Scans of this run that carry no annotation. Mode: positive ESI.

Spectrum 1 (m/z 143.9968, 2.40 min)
m/z: 56.9652 84.9598 97.0077 102.9703 120.0236 120.9807 122.0192
Relative intensity: 36 999 202 231 454 106 571

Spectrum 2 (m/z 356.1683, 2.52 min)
m/z: 61.9990 63.0376 68.0878 97.9309 116.9025 167.1761 214.8660 219.0894 356.1694
Relative intensity: 25 30 26 30 30 30 44 33 999

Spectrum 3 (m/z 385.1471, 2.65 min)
m/z: 80.9482 220.1337 221.1335 284.0079 385.1469
Relative intensity: 46 255 61 53 999

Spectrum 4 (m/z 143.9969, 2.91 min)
m/z: 56.9651 60.9580 79.0180 84.9597 88.0229 97.0076 102.0129 102.9702 120.0235 120.9808 122.0192
Relative intensity: 21 49 22 999 46 217 46 295 508 118 795

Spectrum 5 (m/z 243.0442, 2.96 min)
m/z: 56.9653 179.0013 197.0120 198.0144 215.0227 220.0273
Relative intensity: 25 110 999 33 366 25

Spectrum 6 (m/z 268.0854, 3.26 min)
m/z: 68.9202 74.9166 119.0022 189.0433 209.1600 227.0593 240.8902 245.0697 263.0800
Relative intensity: 60 60 62 83 63 460 66 999 358

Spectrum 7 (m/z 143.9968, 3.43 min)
m/z: 56.9652 60.9581 79.0181 84.9597 88.0232 97.0075 102.9702 120.0236 120.9806 121.9660 122.0191
Relative intensity: 24 51 156 999 110 193 264 442 117 59 854

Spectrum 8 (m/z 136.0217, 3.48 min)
m/z: 59.0320 79.0544 91.0541 93.0692 107.0857 109.0764 113.9134 136.0215
Relative intensity: 22 38 36 27 49 34 25 999

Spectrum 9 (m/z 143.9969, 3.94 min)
m/z: 60.9581 79.0180 84.9597 88.0231 97.0077 102.9702 120.0235 120.9806 121.9660 122.0191
Relative intensity: 87 81 999 62 190 220 389 125 85 889

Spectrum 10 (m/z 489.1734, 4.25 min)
m/z: 153.1538 172.9426 190.9527 195.9591 260.1714 306.8702 327.1632 345.1746 389.1841 407.1194 425.1299 443.0874 443.1419
Relative intensity: 52 275 97 82 65 66 107 84 60 69 423 79 999

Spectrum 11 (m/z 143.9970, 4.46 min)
m/z: 56.9653 60.9580 60.9868 62.9295 78.9973 79.0180 84.9598 88.0231 97.0074 102.9701 103.9555 104.0081 120.0236 120.9807 121.9661 122.0192
Relative intensity: 34 108 29 85 21 216 833 109 183 178 34 25 288 88 455 999

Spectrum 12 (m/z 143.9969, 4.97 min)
m/z: 56.9652 60.9579 62.9295 70.0129 79.0180 84.9597 88.0231 88.9677 89.9362 97.0074 102.9701 103.0548 103.9554 120.0235 120.9653 120.9808 121.9660 122.0192
Relative intensity: 87 80 188 32 382 834 283 20 22 108 241 27 127 309 52 52 999 873

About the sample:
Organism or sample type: Homo sapiens
Acquired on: Q Exactive
Time: Visit1
Clinical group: healthy baseline
Method: C18 positive mode Q Exactive
Extract: methanol-water (4:1)
Material: blood plasma
Sampling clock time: 8:05
Study: ONR Primary - Human-Plasma
